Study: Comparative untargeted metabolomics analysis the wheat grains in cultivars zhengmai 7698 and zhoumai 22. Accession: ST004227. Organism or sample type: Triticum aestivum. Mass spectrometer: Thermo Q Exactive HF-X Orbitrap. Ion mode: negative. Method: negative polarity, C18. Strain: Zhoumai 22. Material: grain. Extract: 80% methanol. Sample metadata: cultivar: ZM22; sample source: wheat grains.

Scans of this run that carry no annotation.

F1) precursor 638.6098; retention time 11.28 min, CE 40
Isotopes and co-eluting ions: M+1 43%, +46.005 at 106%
n	Mass	RelativeIntensity
1	213.995	999
2	638.610	685
3	300.999	320
4	214.021	246
5	382.378	76
6	165.880	71
7	169.838	63

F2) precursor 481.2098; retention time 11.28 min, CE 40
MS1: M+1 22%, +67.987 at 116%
n	Mass	RelativeIntensity
1	413.220	999
2	213.978	603
3	214.018	412
4	174.957	375
5	146.962	332
6	300.985	312
7	221.757	160
8	118.966	127
9	213.945	126
10	383.216	120
11	213.841	110
12	403.279	110
13	160.978	104
14	232.745	98
15	75.094	94
16	75.085	85

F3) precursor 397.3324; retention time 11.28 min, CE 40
n	Mass	RelativeIntensity
1	369.250	999
2	341.255	780
3	283.264	373
4	72.992	316
5	192.929	313
6	90.933	294
7	146.923	285
8	339.244	222
9	300.971	218
10	301.015	173
11	75.008	127
12	115.920	97
13	260.920	90
14	111.015	80

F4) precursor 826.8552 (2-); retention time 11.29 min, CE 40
n	Mass	RelativeIntensity
1	300.974	999
2	279.233	879
3	766.540	463
4	301.016	442
5	710.220	374
6	906.881	230
7	610.338	227
8	159.183	221
9	418.391	194
10	140.138	183

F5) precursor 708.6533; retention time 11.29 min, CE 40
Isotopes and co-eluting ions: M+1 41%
n	Mass	RelativeIntensity
1	300.987	999
2	708.648	587
3	365.383	497
4	221.745	460
5	703.852	285
6	71.917	243
7	78.030	241

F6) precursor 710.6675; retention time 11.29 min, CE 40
n	Mass	RelativeIntensity
1	301.013	999
2	300.969	989
3	279.237	977
4	710.676	848
5	280.240	763
6	365.382	314
7	118.134	238

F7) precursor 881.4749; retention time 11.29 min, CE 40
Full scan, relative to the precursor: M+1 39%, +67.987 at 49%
n	Mass	RelativeIntensity
1	300.974	999
2	301.015	551
3	714.743	330
4	695.755	305
5	710.479	295
6	761.152	276
7	784.160	272
8	524.070	260
9	861.685	243
10	63.094	228

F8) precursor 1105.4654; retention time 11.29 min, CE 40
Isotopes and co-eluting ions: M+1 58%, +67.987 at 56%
n	Mass	RelativeIntensity
1	300.978	999
2	712.876	255
3	301.021	240
4	713.021	221
5	1064.026	146
6	254.982	141
7	347.769	141
8	1016.486	140
9	434.667	134
10	787.216	127
11	342.935	117
12	141.166	116
13	159.866	113
14	139.089	109
15	163.102	109

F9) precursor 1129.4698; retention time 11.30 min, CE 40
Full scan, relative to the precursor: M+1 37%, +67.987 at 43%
n	Mass	RelativeIntensity
1	214.917	999
2	300.979	195
3	301.015	98
4	436.384	79
5	520.696	77
6	789.168	76
7	129.986	74
8	548.055	74
9	176.036	72
10	78.968	69

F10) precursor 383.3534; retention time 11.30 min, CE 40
n	Mass	RelativeIntensity
1	383.354	999
2	110.975	437
3	178.965	307
4	116.927	274
5	300.990	142
6	99.926	137
7	337.349	111
8	178.949	83
9	115.921	80
10	369.256	69
11	150.955	49
12	341.263	33
13	100.933	31
14	362.999	31
15	112.986	29
16	277.116	23

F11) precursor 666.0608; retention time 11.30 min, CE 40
n	Mass	RelativeIntensity
1	300.999	999
2	666.066	807
3	624.103	407
4	300.948	404
5	268.298	355
6	221.753	333

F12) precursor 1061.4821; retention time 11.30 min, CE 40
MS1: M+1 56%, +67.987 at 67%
n	Mass	RelativeIntensity
1	300.999	999
2	709.894	355
3	857.524	309
4	356.361	178
5	144.030	158

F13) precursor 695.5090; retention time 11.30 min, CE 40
n	Mass	RelativeIntensity
1	279.233	999
2	78.958	561
3	152.995	488
4	415.226	415
5	433.235	132
6	115.921	86
7	301.007	60
8	96.969	59
9	130.945	42
10	100.933	39
11	620.053	38
12	300.972	37
13	277.223	36
14	326.962	30
15	62.092	24
16	67.898	23
17	57.080	23

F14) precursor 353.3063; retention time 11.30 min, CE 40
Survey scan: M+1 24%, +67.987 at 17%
n	Mass	RelativeIntensity
1	353.307	999
2	307.301	366
3	300.981	81
4	148.958	75
5	216.945	43
6	309.285	39
7	120.962	23
8	158.980	22
9	96.960	20
10	335.301	18
11	285.275	18
12	130.984	14
13	284.932	12
14	177.092	12
15	148.939	10
16	193.042	10
17	201.970	9

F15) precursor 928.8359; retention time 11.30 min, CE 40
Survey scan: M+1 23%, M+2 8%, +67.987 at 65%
n	Mass	RelativeIntensity
1	300.976	999
2	301.017	381
3	710.249	350
4	79.486	198

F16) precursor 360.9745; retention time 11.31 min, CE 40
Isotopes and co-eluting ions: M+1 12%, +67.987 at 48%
n	Mass	RelativeIntensity
1	157.011	999
2	89.023	856
3	301.010	224
4	112.985	180
5	293.184	155
6	325.030	84
7	272.075	81

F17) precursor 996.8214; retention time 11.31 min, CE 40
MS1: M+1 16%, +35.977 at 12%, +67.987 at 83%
n	Mass	RelativeIntensity
1	300.980	999
2	710.145	348
3	640.208	162
4	126.116	154
5	194.068	147
6	216.753	142
7	161.968	137

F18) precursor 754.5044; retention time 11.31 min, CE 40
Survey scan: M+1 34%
n	Mass	RelativeIntensity
1	300.996	999
2	279.235	774
3	78.958	569
4	295.230	401
5	579.217	395
6	754.505	379
7	629.054	358

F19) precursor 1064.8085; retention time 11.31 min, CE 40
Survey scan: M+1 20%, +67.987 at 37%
n	Mass	RelativeIntensity
1	300.976	999
2	301.017	304
3	711.379	217
4	937.249	142
5	159.198	135
6	559.530	134
7	409.723	133

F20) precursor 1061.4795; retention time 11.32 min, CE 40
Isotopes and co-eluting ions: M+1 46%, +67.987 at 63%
n	Mass	RelativeIntensity
1	300.977	999
2	710.213	456
3	301.018	289
4	279.239	205
5	384.040	184
6	469.268	182
7	809.720	180
8	255.182	174
9	105.128	170

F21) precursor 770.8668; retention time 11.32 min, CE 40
n	Mass	RelativeIntensity
1	279.231	999
2	301.010	668
3	280.239	598
4	300.968	493
5	711.395	327
6	76.001	187
7	99.136	174

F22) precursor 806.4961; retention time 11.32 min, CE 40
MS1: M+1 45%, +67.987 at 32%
n	Mass	RelativeIntensity
1	279.233	999
2	301.010	580
3	152.997	368
4	78.959	365
5	738.524	358
6	300.968	274
7	710.074	267
8	337.749	107
9	91.067	101
10	120.973	91
11	78.972	90
12	85.089	88

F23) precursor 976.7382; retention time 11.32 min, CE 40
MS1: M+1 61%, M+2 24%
n	Mass	RelativeIntensity
1	279.233	999
2	976.740	717
3	255.233	359
4	78.958	208
5	300.996	132
6	109.061	30
7	152.996	29
8	594.704	27
9	86.119	25
10	596.518	24
11	228.904	23

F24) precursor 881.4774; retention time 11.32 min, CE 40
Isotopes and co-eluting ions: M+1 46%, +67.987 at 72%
n	Mass	RelativeIntensity
1	214.047	999
2	214.073	776
3	300.988	527
4	279.238	126
5	591.562	122
6	313.388	97

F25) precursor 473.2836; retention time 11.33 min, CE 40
n	Mass	RelativeIntensity
1	473.290	999
2	123.044	317
3	132.980	224
4	205.162	182
5	300.992	180
6	81.034	108
7	457.259	91
8	411.333	85
9	315.272	73
10	268.958	67
11	286.009	63
12	158.913	61
13	458.267	60
14	396.786	58

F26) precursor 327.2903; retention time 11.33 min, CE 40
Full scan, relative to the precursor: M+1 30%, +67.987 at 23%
n	Mass	RelativeIntensity
1	327.291	999
2	281.285	460
3	146.939	100
4	102.949	96
5	190.929	56
6	218.989	39
7	252.192	34

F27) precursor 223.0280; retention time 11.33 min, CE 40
n	Mass	RelativeIntensity
1	223.028	999
2	74.990	84
3	149.009	67
4	206.997	35
5	93.000	20
6	202.996	6

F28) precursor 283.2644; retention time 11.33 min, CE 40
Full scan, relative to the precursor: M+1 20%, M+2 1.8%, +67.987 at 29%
n	Mass	RelativeIntensity
1	283.264	999
2	214.997	7
3	166.993	7
4	242.990	6

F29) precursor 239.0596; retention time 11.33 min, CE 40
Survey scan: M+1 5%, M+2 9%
n	Mass	RelativeIntensity
1	223.028	999
2	102.956	285
3	91.021	69
4	74.990	48
5	223.005	36
6	149.011	26
7	222.993	25
8	112.986	24
9	207.000	23
10	93.001	10

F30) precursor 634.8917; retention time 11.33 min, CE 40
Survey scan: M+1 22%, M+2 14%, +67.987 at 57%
n	Mass	RelativeIntensity
1	300.997	999
2	158.979	173
3	103.117	111
4	110.946	109
5	189.075	108

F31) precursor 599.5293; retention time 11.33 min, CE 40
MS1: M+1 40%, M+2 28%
n	Mass	RelativeIntensity
1	301.003	999
2	300.961	219
3	126.162	137
4	279.273	135
5	381.672	110
6	181.162	109
7	139.132	104
8	133.944	97

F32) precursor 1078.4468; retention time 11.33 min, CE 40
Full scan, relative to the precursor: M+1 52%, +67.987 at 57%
n	Mass	RelativeIntensity
1	300.983	999
2	301.020	324
3	788.965	253
4	109.993	199
5	84.914	182
6	76.000	171

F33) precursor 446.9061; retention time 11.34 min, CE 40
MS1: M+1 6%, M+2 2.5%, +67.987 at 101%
n	Mass	RelativeIntensity
1	174.955	999
2	146.960	481
3	242.943	439
4	310.930	69
5	118.966	47
6	174.931	27
7	300.995	18
8	242.916	18
9	160.977	13

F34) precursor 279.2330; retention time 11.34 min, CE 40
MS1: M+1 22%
n	Mass	RelativeIntensity
1	279.233	999
2	190.993	10
3	164.928	9
4	238.995	8
5	259.001	8
6	218.989	7

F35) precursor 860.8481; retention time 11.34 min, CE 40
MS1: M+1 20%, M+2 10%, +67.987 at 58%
n	Mass	RelativeIntensity
1	300.996	999
2	280.238	358
3	466.389	345
4	78.959	340
5	152.100	312
6	91.028	294

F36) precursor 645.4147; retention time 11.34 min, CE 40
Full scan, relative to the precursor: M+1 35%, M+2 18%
n	Mass	RelativeIntensity
1	577.429	999
2	300.976	559
3	133.030	291
4	301.017	186
5	562.404	141
6	210.252	91
7	577.517	84
8	79.019	81
9	606.016	81
10	458.053	77
11	50.013	76
12	110.938	75

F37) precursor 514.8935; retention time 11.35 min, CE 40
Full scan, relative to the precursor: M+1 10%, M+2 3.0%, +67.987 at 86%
n	Mass	RelativeIntensity
1	174.955	999
2	242.943	469
3	146.960	443
4	310.930	153
5	174.931	29
6	118.966	26
7	219.817	25
8	378.924	20
9	242.918	20
10	219.843	17
11	160.977	12
12	300.987	12
13	410.735	11

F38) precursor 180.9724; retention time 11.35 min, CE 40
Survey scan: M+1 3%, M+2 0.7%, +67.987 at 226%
n	Mass	RelativeIntensity
1	112.985	999
2	149.009	47
3	101.023	23
4	89.023	18
5	71.013	16
6	166.027	15
7	59.012	13
8	84.989	10

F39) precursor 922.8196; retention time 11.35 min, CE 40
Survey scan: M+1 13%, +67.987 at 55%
n	Mass	RelativeIntensity
1	300.973	999
2	301.012	926
3	905.184	462
4	218.138	443
5	259.909	417

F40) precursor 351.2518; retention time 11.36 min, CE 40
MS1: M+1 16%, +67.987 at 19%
n	Mass	RelativeIntensity
1	283.264	999
2	351.252	741
3	300.998	284
4	271.000	48
5	68.956	44

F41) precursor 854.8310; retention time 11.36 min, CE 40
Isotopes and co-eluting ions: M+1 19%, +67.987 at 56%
n	Mass	RelativeIntensity
1	301.011	999
2	300.968	606
3	710.625	408
4	716.711	272
5	84.032	271

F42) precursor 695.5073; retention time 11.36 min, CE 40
n	Mass	RelativeIntensity
1	279.233	999
2	152.995	525
3	78.958	482
4	415.225	372
5	300.978	267
6	433.245	119
7	115.921	105
8	100.934	42
9	202.759	42
10	130.944	42
11	571.873	39
12	96.969	38
13	148.908	35
14	197.064	34

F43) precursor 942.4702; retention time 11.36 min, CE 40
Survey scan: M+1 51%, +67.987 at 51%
n	Mass	RelativeIntensity
1	300.983	999
2	710.645	366
3	279.237	278
4	582.322	185
5	265.256	159
6	165.044	149
7	90.947	144

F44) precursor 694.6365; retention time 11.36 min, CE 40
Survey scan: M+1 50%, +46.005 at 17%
n	Mass	RelativeIntensity
1	300.996	999
2	694.639	985
3	152.996	293
4	78.959	243
5	351.368	237
6	277.217	147
7	475.950	133
8	349.351	132
9	307.926	127
10	250.783	117
11	645.392	107

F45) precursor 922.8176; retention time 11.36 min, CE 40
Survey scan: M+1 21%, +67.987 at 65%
n	Mass	RelativeIntensity
1	300.983	999
2	830.715	180
3	872.041	166
4	388.810	146
5	627.040	128

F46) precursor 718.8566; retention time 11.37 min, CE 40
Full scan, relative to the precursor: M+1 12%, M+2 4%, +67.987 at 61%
n	Mass	RelativeIntensity
1	215.016	999
2	255.237	373
3	300.991	353
4	174.957	168
5	637.727	100
6	332.253	96
7	505.288	93
8	310.936	91
9	325.849	90

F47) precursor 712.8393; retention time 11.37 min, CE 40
n	Mass	RelativeIntensity
1	213.917	999
2	301.004	224
3	281.252	176
4	666.652	165
5	282.255	93
6	280.240	85
7	279.235	76
8	445.214	62

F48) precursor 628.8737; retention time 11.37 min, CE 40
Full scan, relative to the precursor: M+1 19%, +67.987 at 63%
n	Mass	RelativeIntensity
1	300.992	999
2	461.115	160
3	296.847	145
4	407.764	139
5	215.085	124
6	165.807	117
7	96.124	113

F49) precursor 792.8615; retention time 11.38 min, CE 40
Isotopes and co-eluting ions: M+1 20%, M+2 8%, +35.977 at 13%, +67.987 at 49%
n	Mass	RelativeIntensity
1	301.006	999
2	710.978	338
3	105.141	136
4	586.948	132
5	89.115	124
6	78.010	122
7	81.951	121

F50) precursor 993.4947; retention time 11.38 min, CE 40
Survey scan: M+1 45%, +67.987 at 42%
n	Mass	RelativeIntensity
1	216.079	999
2	300.998	340
3	363.371	158
4	68.978	134
5	151.930	123
6	214.766	109

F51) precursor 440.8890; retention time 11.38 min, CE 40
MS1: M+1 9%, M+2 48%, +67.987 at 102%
n	Mass	RelativeIntensity
1	174.955	999
2	304.914	911
3	146.960	640
4	300.989	136
5	236.951	74
6	118.966	72
7	160.977	20
8	94.888	16
9	126.885	16
10	136.932	16
11	53.011	16

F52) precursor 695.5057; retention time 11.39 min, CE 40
n	Mass	RelativeIntensity
1	279.233	999
2	152.995	486
3	78.958	476
4	415.225	409
5	300.992	190
6	115.921	131
7	433.240	124
8	130.945	72
9	96.969	58
10	277.222	57
11	100.933	52
12	441.815	49
13	116.158	43
14	332.181	42
15	67.060	40

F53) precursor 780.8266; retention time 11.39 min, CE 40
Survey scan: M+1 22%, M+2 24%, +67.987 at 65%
n	Mass	RelativeIntensity
1	301.003	999
2	710.339	256
3	206.881	159
4	450.791	150
5	159.169	149
6	154.820	124

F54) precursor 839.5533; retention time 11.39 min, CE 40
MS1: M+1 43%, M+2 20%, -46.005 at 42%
n	Mass	RelativeIntensity
1	214.987	999
2	300.992	290
3	402.745	87
4	330.323	81
5	533.668	75

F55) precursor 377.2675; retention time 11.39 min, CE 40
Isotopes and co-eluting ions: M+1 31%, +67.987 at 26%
n	Mass	RelativeIntensity
1	309.280	999
2	377.267	821
3	300.986	269
4	104.953	201
5	110.975	193
6	240.932	174
7	112.985	71
8	308.909	60
9	174.957	57
10	146.961	56
11	309.176	54
12	172.942	44
13	323.336	33
14	183.064	32
15	274.233	32
16	60.975	31
17	219.773	30
18	253.857	29
19	267.211	29

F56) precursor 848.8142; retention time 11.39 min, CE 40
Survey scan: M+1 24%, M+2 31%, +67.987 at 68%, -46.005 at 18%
n	Mass	RelativeIntensity
1	213.839	999
2	300.974	246
3	213.863	152
4	301.017	125
5	117.027	68
6	92.131	67

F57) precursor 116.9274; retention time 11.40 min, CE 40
n	Mass	RelativeIntensity
1	116.928	999
2	99.925	176
3	62.065	130

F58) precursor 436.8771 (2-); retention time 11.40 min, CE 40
n	Mass	RelativeIntensity
1	164.926	999
2	215.931	518
3	174.956	506
4	232.915	464
5	152.995	416
6	146.962	262
7	300.907	204
8	301.002	190
9	136.933	185
10	78.958	146
11	215.957	117
12	242.945	115
13	300.966	91
14	393.377	81
15	731.674	68
16	517.914	65
17	313.286	64
18	148.078	64
19	150.007	60
20	208.088	59
21	122.029	56
22	72.973	55

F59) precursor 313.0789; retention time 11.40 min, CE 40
n	Mass	RelativeIntensity
1	91.021	999
2	176.961	335
3	174.956	289
4	74.990	240
5	146.960	228
6	300.979	200
7	93.001	85
8	148.967	83
9	130.945	51
10	297.049	47
11	115.920	47
12	119.117	44

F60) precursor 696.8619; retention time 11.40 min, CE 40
n	Mass	RelativeIntensity
1	78.958	999
2	152.995	811
3	301.010	754
4	280.239	701
5	279.236	661
6	300.968	427
7	416.234	404
8	87.968	198
9	338.110	181
10	100.933	178
11	113.002	170
12	89.994	166
13	264.918	160
14	232.020	156
15	87.015	155

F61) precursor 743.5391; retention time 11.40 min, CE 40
n	Mass	RelativeIntensity
1	279.232	999
2	300.987	895
3	255.237	719
4	280.241	683
5	277.220	452
6	78.958	384
7	59.013	328
8	712.017	265
9	256.239	260
10	148.888	225
11	234.166	218
12	89.109	218
13	88.011	208
14	152.915	200

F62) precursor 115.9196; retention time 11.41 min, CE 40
n	Mass	RelativeIntensity
1	115.920	999
2	62.548	172
3	99.925	144
4	109.335	97
5	62.551	78
6	57.861	70
7	80.985	70
8	73.279	69

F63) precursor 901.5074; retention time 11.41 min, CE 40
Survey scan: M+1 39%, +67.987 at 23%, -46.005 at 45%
n	Mass	RelativeIntensity
1	301.010	999
2	300.967	576
3	709.572	403
4	241.762	270
5	255.236	270
6	733.237	262
7	833.525	253
8	306.329	250
9	190.956	227
10	78.959	215
